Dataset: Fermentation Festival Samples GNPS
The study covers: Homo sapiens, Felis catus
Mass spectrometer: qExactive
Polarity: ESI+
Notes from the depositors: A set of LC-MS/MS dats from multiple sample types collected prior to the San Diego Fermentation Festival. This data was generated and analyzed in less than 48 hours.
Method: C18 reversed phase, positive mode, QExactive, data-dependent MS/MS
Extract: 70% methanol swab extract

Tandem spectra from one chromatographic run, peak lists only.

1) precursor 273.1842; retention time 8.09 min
<mass>109.0650 109.1015 121.0649 125.0598 131.0856 135.0804 142.0776 145.1010 156.0928 157.1011 163.0751 171.1166 173.0961 174.1037 175.1116 181.1011 199.1115 217.1221 273.1851</mass>
<RelativeIntensity>10 3 2 2 2 27 3 3 2 8 5 6 6 7 11 3 4 100 45</RelativeIntensity>

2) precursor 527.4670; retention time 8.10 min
<mass>107.0857 109.1014 111.1169 119.0855 121.1013 123.1170 125.0961 125.1326 133.1012 135.1167 137.1325 139.1118 147.1172 149.1323 151.1480 161.1324 175.1477 217.1950 235.2054 239.2369 253.2160 257.2473</mass>
<RelativeIntensity>12 100 25 12 56 51 11 11 20 61 30 16 19 11 13 15 12 57 57 36 30 11</RelativeIntensity>

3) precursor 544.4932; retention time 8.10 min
<mass>107.0858 109.1014 111.1169 121.1012 123.1169 125.0960 125.1325 133.1010 135.1167 137.1324 139.1117 147.1165 149.1321 151.1483 161.1324 217.1946 221.2261 235.2054 239.2365 253.2157 257.2465 491.4438</mass>
<RelativeIntensity>17 100 28 53 59 10 15 14 57 36 14 15 12 17 23 71 13 62 76 51 15 25</RelativeIntensity>

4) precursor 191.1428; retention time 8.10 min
<mass>101.0603 105.0702 107.0857 109.0652 109.1015 119.0857 121.1014 123.0806 131.0855 133.1012 135.0804 145.1011 147.1165 149.0960 149.1325 158.1094 173.1324 191.1429</mass>
<RelativeIntensity>2 6 6 13 11 3 20 100 23 20 17 4 4 3 3 4 30 18</RelativeIntensity>

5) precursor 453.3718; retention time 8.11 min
<mass>107.0858 109.1014 121.1012 123.1169 135.1166 137.1324 149.1324 173.1322 175.1480 187.1479 189.1635 191.1792 199.1481 201.1636 203.1793 213.1636 215.1791 241.1947 243.2103 255.2101 269.2256 393.3511</mass>
<RelativeIntensity>11 39 12 38 12 100 13 16 18 15 11 10 13 21 33 26 29 15 31 22 14 52</RelativeIntensity>

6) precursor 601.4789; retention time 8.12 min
<mass>105.0703 109.1015 121.1014 137.0596 301.2137 303.2304 307.2820 317.1719 320.2586 321.2389 323.2544 395.3663 555.4365 583.4653 601.4799</mass>
<RelativeIntensity>1 1 1 8 1 1 1 8 1 36 13 1 1 1 100</RelativeIntensity>

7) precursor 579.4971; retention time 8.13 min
<mass>107.0858 109.1014 111.1170 119.0854 121.1013 123.1169 133.1010 135.1167 137.1324 147.1164 149.1322 151.1111 161.1320 163.1477 173.1320 175.1480 179.1429 245.2258 247.2413 263.2357 265.2520 279.2311</mass>
<RelativeIntensity>13 100 16 10 23 55 16 21 17 14 17 9 18 13 8 9 8 21 12 13 10 15</RelativeIntensity>

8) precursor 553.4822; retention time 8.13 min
<mass>105.0702 107.0857 109.1013 111.1170 119.0857 121.1013 123.1169 133.1011 135.1169 137.1323 139.1109 147.1163 149.1323 161.1326 163.1478 217.1947 235.2052 247.2415 253.2158 265.2519 481.4392 499.4499</mass>
<RelativeIntensity>10 29 69 31 21 100 35 25 96 20 17 25 38 19 10 45 40 36 26 61 22 37</RelativeIntensity>

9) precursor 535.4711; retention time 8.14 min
<mass>107.0858 109.1014 111.0806 111.1170 119.0859 121.1010 123.1168 133.1014 135.1169 147.1168 149.1324 153.1270 161.1320 185.1538 186.1568 217.1948 235.2062 247.2413 265.2518 299.0601 370.9648 507.2719</mass>
<RelativeIntensity>33 65 11 17 10 97 53 39 100 13 39 11 29 15 12 29 12 17 40 15 10 18</RelativeIntensity>

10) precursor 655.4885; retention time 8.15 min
<mass>101.0058 125.0962 131.0878 189.1119 191.1055 193.1222 194.1259 245.1896 291.1958 292.1990 319.2237 321.2412 337.2723 339.1973 340.2028 359.2553 375.2500 389.9514 411.3613 484.0866 641.9904 655.4896</mass>
<RelativeIntensity>4 1 1 1 1 1 1 1 1 3 27 1 7 1 4 1 9 1 17 1 1 100</RelativeIntensity>

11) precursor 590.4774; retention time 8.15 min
<mass>105.0702 107.0495 107.0858 109.1014 119.0857 121.1009 125.0961 131.0854 133.1012 135.1165 137.0965 145.1011 147.1170 159.1167 161.1324 163.1115 223.1318 239.1779 247.2046 257.1891 275.2005 293.2104</mass>
<RelativeIntensity>19 6 18 18 21 27 9 8 25 9 6 14 25 8 8 15 9 8 5 16 100 21</RelativeIntensity>

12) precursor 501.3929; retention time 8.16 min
<mass>107.0855 109.1014 111.0805 130.9876 133.1001 135.0804 137.0968 145.1017 153.0897 157.1011 163.0747 173.0960 174.1036 175.1120 179.1063 189.1273 199.1119 215.1438 217.1221 273.1842 284.1443 501.3962</mass>
<RelativeIntensity>3 39 6 3 3 100 3 3 3 4 3 4 3 18 10 32 3 4 68 56 3 8</RelativeIntensity>

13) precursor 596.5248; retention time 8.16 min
<mass>107.0858 109.1014 111.1170 119.0855 121.1012 123.1169 125.1325 133.1012 135.1167 137.1325 147.1167 149.1324 151.1115 161.1322 163.1479 165.1272 175.1478 179.1428 189.1635 193.1586 245.2259 263.2365</mass>
<RelativeIntensity>22 64 57 22 30 42 19 39 32 19 44 34 22 40 35 31 32 30 24 18 100 64</RelativeIntensity>

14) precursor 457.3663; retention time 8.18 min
<mass>105.0700 107.0858 109.0650 109.1014 119.0857 121.1012 131.0855 133.1011 135.0804 145.1010 157.1010 159.1167 171.1163 173.1322 183.1167 187.1479 197.1322 199.1477 201.1272 213.1634 239.1787 257.1893</mass>
<RelativeIntensity>17 19 38 41 26 49 26 67 56 32 50 38 22 100 28 21 19 41 15 14 14 22</RelativeIntensity>

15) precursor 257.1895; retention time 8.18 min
<mass>105.0703 107.0861 109.0651 109.1013 111.0807 119.0857 121.1014 131.0856 133.1010 135.0805 143.0856 145.1010 157.1011 159.1166 171.1170 173.1323 183.1167 187.1479 197.1320 199.1480 239.1790 257.1896</mass>
<RelativeIntensity>21 14 27 24 31 29 32 40 57 42 12 41 46 48 20 100 19 13 16 32 13 51</RelativeIntensity>

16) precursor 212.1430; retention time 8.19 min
<mass>120.0809 181.1014 212.1432</mass>
<RelativeIntensity>36 35 100</RelativeIntensity>

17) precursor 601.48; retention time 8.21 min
<mass>301.2133 303.2279 317.1711 317.2064 319.2220 321.2393 583.4677 601.4736</mass>
<RelativeIntensity>2 2 7 1 12 65 2 100</RelativeIntensity>

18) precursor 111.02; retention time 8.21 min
<mass>102.9565 106.0150</mass>
<RelativeIntensity>94 100</RelativeIntensity>

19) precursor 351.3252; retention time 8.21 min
<mass>105.0701 107.0858 109.1015 111.1170 119.0857 121.1010 123.1169 133.1010 135.1169 137.0963 137.1325 147.1165 149.1325 151.1116 161.1324 163.1479 165.1268 175.1478 189.1642 193.1582 245.2263 263.2361</mass>
<RelativeIntensity>18 28 41 45 31 33 41 45 36 17 17 42 30 25 46 28 23 31 30 16 100 60</RelativeIntensity>

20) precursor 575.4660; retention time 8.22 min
<mass>105.0702 107.0857 109.1014 111.0807 119.0856 121.1013 123.1170 133.1012 135.1166 137.0961 139.1115 147.1166 149.1324 151.1117 161.1323 165.1273 175.1476 249.2207 263.2366 277.2157 295.2262 575.4663</mass>
<RelativeIntensity>16 28 35 59 22 37 25 38 24 13 14 29 26 17 23 32 17 17 17 100 19 13</RelativeIntensity>

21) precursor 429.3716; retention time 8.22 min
<mass>109.1014 149.0959 163.1115 165.0908 173.1319 175.1116 177.0907 179.1070 187.1112 189.1271 191.1063 201.1272 205.1221 215.1428 219.1377 233.1533 247.1687 261.1846 303.2309 401.3395 429.3720</mass>
<RelativeIntensity>3 9 19 100 2 7 11 2 3 2 13 5 13 3 8 4 3 2 2 2 11</RelativeIntensity>

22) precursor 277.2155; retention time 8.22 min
<mass>105.0703 107.0858 109.1013 111.0808 119.0858 121.1013 123.1172 131.0855 133.1015 135.1167 145.1009 147.1165 149.0958 149.1324 159.1167 161.1322 165.1272 175.1480 221.1535 235.1690 259.2045 277.2161</mass>
<RelativeIntensity>17 72 24 28 23 93 6 6 41 100 7 21 6 41 7 16 6 15 7 6 12 67</RelativeIntensity>

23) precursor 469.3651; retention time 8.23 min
<mass>128.1453 163.0749 219.1382 329.1720 469.3648</mass>
<RelativeIntensity>4 7 6 15 100</RelativeIntensity>

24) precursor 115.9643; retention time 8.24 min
<mass>115.9641 115.9972 116.0167 116.0708 116.1069 116.1435</mass>
<RelativeIntensity>30 5 7 100 54 78</RelativeIntensity>

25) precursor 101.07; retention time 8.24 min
<mass>101.0350 101.0712 101.0792 101.1075</mass>
<RelativeIntensity>8 100 26 10</RelativeIntensity>

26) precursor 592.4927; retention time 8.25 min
<mass>105.0701 107.0858 109.1014 111.0806 113.0963 121.1012 123.1170 133.1011 135.1167 147.1166 149.0959 149.1323 151.1114 161.1323 163.1116 165.1272 175.1117 175.1475 259.2053 263.2364 277.2157 295.2262</mass>
<RelativeIntensity>7 7 10 15 38 11 6 10 7 13 7 8 6 9 9 42 6 6 10 6 100 100</RelativeIntensity>

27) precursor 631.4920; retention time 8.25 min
<mass>105.0701 107.0858 109.1014 119.0857 121.1012 123.1170 133.1011 135.1167 147.1166 149.1324 151.1117 161.1323 163.1115 163.1479 179.1427 235.1689 241.1946 259.2047 277.2156 337.2728 351.2527 631.4831</mass>
<RelativeIntensity>14 20 13 12 25 7 17 35 13 17 14 24 7 7 100 6 7 6 50 36 10 8</RelativeIntensity>

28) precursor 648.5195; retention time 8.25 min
<mass>105.0699 107.0858 109.1012 119.0855 121.1011 123.1170 131.0853 133.1011 135.1166 145.1011 147.1169 149.1323 159.1171 161.1322 175.1481 179.1426 187.1475 259.2049 277.2152 337.2730 351.2512 613.4810</mass>
<RelativeIntensity>22 41 39 32 53 16 21 29 54 20 27 24 16 32 14 99 18 22 58 100 19 21</RelativeIntensity>

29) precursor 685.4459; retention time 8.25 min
<mass>335.1639 363.1593 401.2279 611.4236 643.3990 685.4398</mass>
<RelativeIntensity>7 15 11 6 100 46</RelativeIntensity>

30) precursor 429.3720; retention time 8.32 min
<mass>109.1014 149.0959 163.1115 165.0908 175.1115 177.0907 179.1068 187.1116 189.1272 191.1064 201.1270 205.1220 215.1424 219.1377 233.1531 247.1686 401.3393 429.3721</mass>
<RelativeIntensity>3 8 18 100 6 11 2 3 3 12 4 14 2 7 4 3 2 11</RelativeIntensity>

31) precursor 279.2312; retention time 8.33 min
<mass>107.0857 109.1014 119.0855 121.1012 123.1169 131.0856 133.1011 135.1168 137.1323 145.1010 147.1165 149.0232 149.1326 151.1484 159.1165 161.1320 163.1479 173.1321 187.1478 243.2110 261.2211 279.2314</mass>
<RelativeIntensity>8 100 5 10 58 4 6 9 17 4 5 28 6 4 4 5 4 7 6 4 7 25</RelativeIntensity>

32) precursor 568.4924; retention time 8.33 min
<mass>105.0701 107.0859 109.1014 119.0856 121.1011 123.1169 125.0960 133.1010 135.1169 138.0911 145.1011 147.1167 149.1321 159.1161 161.1321 173.1324 175.1480 185.1321 241.1938 259.2054 277.2157 295.2249</mass>
<RelativeIntensity>15 39 39 18 60 18 20 22 83 14 14 8 26 9 17 7 14 8 8 38 100 8</RelativeIntensity>

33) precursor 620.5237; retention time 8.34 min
<mass>107.0857 109.1014 119.0853 121.1013 123.1169 131.0855 133.1012 135.1168 137.1323 145.1011 147.1170 149.1321 159.1171 161.1325 163.1476 165.1270 173.1324 187.1479 243.2102 261.2206 279.2325 307.2620</mass>
<RelativeIntensity>13 100 11 22 57 9 14 20 18 8 16 13 9 13 14 11 18 13 20 24 13 11</RelativeIntensity>

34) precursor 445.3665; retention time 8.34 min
<mass>107.0858 109.1014 111.0805 111.1169 121.1012 123.0805 123.1168 135.1167 137.1321 139.0752 149.1324 151.0751 163.1479 165.0544 165.0910 177.1636 193.0858 203.1061 289.2887 307.2988 417.3738 445.3644</mass>
<RelativeIntensity>25 27 11 23 22 7 16 19 9 100 22 13 21 21 29 7 13 8 8 20 14 27</RelativeIntensity>

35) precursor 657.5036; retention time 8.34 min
<mass>101.0712 106.9341 109.1017 233.0787 321.2396 337.2727 359.2554 375.2515 377.2662 401.2321 503.7691 506.0744 545.3841 640.7933 657.5067</mass>
<RelativeIntensity>1 1 1 1 29 9 1 1 11 4 1 1 1 1 100</RelativeIntensity>

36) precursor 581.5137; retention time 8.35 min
<mass>107.0858 109.1014 111.1170 119.0856 121.1012 123.1169 133.1012 135.1167 137.0959 147.1166 149.1323 151.1116 161.1322 163.1477 165.1275 175.1479 179.1430 189.1635 245.2260 247.2415 263.2362 265.2516</mass>
<RelativeIntensity>37 81 70 36 60 53 61 55 24 56 61 30 56 48 29 53 29 36 100 37 64 28</RelativeIntensity>

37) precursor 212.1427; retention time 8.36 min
<mass>120.0808 170.1897 181.1011 212.1431</mass>
<RelativeIntensity>27 3 31 100</RelativeIntensity>

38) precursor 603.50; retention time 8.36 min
<mass>303.2290 319.1873 321.2393 323.2550 557.5001 603.4956</mass>
<RelativeIntensity>1 5 46 29 3 100</RelativeIntensity>

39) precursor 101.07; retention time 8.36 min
<mass>101.0349 101.0713 101.0793 101.1077</mass>
<RelativeIntensity>30 100 15 21</RelativeIntensity>

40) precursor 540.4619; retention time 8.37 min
<mass>101.0599 105.0701 107.0858 113.0598 119.0493 119.0857 125.0599 129.0546 131.0851 133.1011 147.1166 149.0958 151.1115 157.1006 165.1272 175.1115 193.1221 193.9563 211.1328 238.0224 250.2527 260.0987</mass>
<RelativeIntensity>52 14 5 49 3 10 3 26 2 56 26 4 16 20 16 89 100 2 46 3 3 2</RelativeIntensity>

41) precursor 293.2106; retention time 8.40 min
<mass>107.0858 109.1014 111.0806 112.9918 119.0858 123.0807 125.0964 133.1006 135.0805 149.0958 151.1114 159.1169 163.1112 177.1279 182.0738 187.1110 220.0289 221.2664 223.1329 269.2507 275.1996 293.2102</mass>
<RelativeIntensity>7 10 9 6 7 6 8 8 6 26 100 9 41 10 5 10 7 7 50 5 29 43</RelativeIntensity>

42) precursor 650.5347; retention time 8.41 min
<mass>105.0701 107.0857 109.1014 119.0856 121.1013 123.1169 133.1010 135.1167 137.1323 147.1166 149.1322 153.1272 161.1323 163.1477 165.1270 227.1271 227.2002 243.2109 261.2209 279.2314 337.2730 353.2674</mass>
<RelativeIntensity>13 28 43 15 25 23 15 27 14 35 16 11 14 17 12 11 11 15 24 20 100 17</RelativeIntensity>

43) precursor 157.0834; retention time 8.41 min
<mass>111.0919 115.9642 133.9745 139.1113 140.1177 157.0838</mass>
<RelativeIntensity>2 100 20 3 2 58</RelativeIntensity>

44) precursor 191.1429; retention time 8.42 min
<mass>101.0601 105.0699 107.0858 109.0650 109.1018 120.9492 121.1012 121.9569 123.0805 123.9723 131.0857 133.1009 135.0806 145.1008 149.1325 173.1323 191.1430</mass>
<RelativeIntensity>6 6 6 13 10 2 21 2 100 3 23 15 17 3 2 29 23</RelativeIntensity>

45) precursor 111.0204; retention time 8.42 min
<mass>106.0150</mass>
<RelativeIntensity>100</RelativeIntensity>

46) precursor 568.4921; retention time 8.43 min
<mass>107.0858 109.1014 111.0806 113.0963 119.0856 121.1012 123.1169 133.1010 135.1167 145.1009 147.1167 149.0960 149.1323 151.0751 151.1115 161.1322 163.1115 165.1272 249.2208 259.2054 277.2157 295.2263</mass>
<RelativeIntensity>8 27 34 21 10 12 11 13 8 8 14 7 11 9 10 9 13 30 11 11 100 58</RelativeIntensity>

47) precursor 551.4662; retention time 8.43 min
<mass>109.1014 111.0806 113.0961 119.0857 121.1012 123.1169 133.1011 135.0804 139.1119 147.1164 149.1322 151.1117 157.1013 161.1318 165.1273 175.1115 217.1219 249.2206 259.2063 273.1841 277.2156 295.2265</mass>
<RelativeIntensity>43 50 14 17 19 15 27 36 10 14 17 14 15 14 33 15 37 13 15 32 100 32</RelativeIntensity>

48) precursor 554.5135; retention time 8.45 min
<mass>107.0858 109.1014 111.1171 121.1013 123.1170 135.1168 149.1324 151.0751 207.1378 247.2421 254.2471 264.2680 272.2575 282.2788 300.2901 488.4813 518.4917 536.5029</mass>
<RelativeIntensity>14 14 3 24 6 16 5 4 10 6 4 39 20 69 3 3 17 100</RelativeIntensity>

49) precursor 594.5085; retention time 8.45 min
<mass>105.0702 107.0856 109.1014 111.0806 113.0963 121.1012 123.1168 133.1009 135.1167 147.1166 149.0959 149.1324 151.1116 161.1323 163.1115 165.1272 247.2410 249.2212 259.2048 265.2517 277.2157 295.2262</mass>
<RelativeIntensity>7 9 17 29 26 17 8 10 18 15 7 14 7 7 7 30 7 9 9 17 100 63</RelativeIntensity>

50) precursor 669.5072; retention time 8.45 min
<mass>317.2085 335.2203 335.2943 389.2658 597.4483 669.5060</mass>
<RelativeIntensity>1 2 2 11 13 100</RelativeIntensity>

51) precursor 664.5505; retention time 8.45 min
<mass>107.0857 109.1013 111.0806 113.0963 121.1012 123.1169 133.1010 135.1165 147.1166 149.1325 163.1117 165.1272 227.2001 249.2210 259.2058 263.2365 277.2157 295.2261 335.2938 349.2731 367.2834 629.5133</mass>
<RelativeIntensity>10 15 16 30 14 12 10 8 18 10 8 31 83 9 8 8 100 45 73 34 11 15</RelativeIntensity>

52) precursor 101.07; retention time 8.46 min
<mass>101.0349 101.0713 101.0793 101.1076</mass>
<RelativeIntensity>35 100 17 32</RelativeIntensity>

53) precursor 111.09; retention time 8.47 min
<mass>110.0714 111.0442 111.0560 111.0672 111.0918</mass>
<RelativeIntensity>3 2 3 3 100</RelativeIntensity>

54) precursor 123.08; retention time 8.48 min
<mass>105.0725 123.0795</mass>
<RelativeIntensity>3 100</RelativeIntensity>

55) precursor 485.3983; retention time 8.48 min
<mass>105.0702 107.0857 109.0650 109.1014 119.0855 121.1013 131.0854 133.1011 135.0804 135.1167 145.1010 157.1010 159.1166 171.1164 173.1323 183.1165 187.1480 197.1322 199.1478 201.1269 239.1786 257.1893</mass>
<RelativeIntensity>15 19 40 37 27 55 24 60 51 15 31 47 32 21 100 24 19 21 39 20 17 28</RelativeIntensity>

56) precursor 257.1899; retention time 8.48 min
<mass>105.0701 107.0859 109.0650 109.1013 111.0806 119.0855 121.1012 131.0854 133.1011 135.0801 145.1011 157.1010 159.1167 171.1161 173.1322 183.1165 187.1474 197.1321 199.1478 201.1267 239.1800 257.1897</mass>
<RelativeIntensity>23 20 36 26 23 23 38 42 58 36 42 47 38 25 100 23 16 20 32 13 14 53</RelativeIntensity>

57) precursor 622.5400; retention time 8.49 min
<mass>107.0858 109.1014 119.0857 121.1012 123.1168 133.1009 135.1166 137.1323 147.1164 149.1323 151.1116 159.1168 161.1321 163.1477 165.1271 173.1323 175.1478 243.2106 245.2259 261.2209 263.2365 307.2628</mass>
<RelativeIntensity>18 100 17 30 71 23 26 23 21 24 12 13 27 17 15 17 13 18 36 26 25 14</RelativeIntensity>

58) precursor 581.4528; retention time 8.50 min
<mass>301.2131 303.2288 581.4534</mass>
<RelativeIntensity>25 13 100</RelativeIntensity>

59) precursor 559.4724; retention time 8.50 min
<mass>105.0700 107.0858 109.1014 111.1169 119.0856 121.1012 123.1169 133.1012 135.1167 137.1323 147.1165 149.1323 151.1114 161.1322 163.1479 165.1272 173.1331 175.1479 189.1636 233.1148 245.2259 279.2303</mass>
<RelativeIntensity>14 23 100 22 20 29 55 26 33 19 25 20 12 26 17 11 9 19 9 14 26 12</RelativeIntensity>

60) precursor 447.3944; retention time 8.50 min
<mass>149.0232 163.0747 165.0905 217.8997 228.9140</mass>
<RelativeIntensity>100 4 38 4 5</RelativeIntensity>
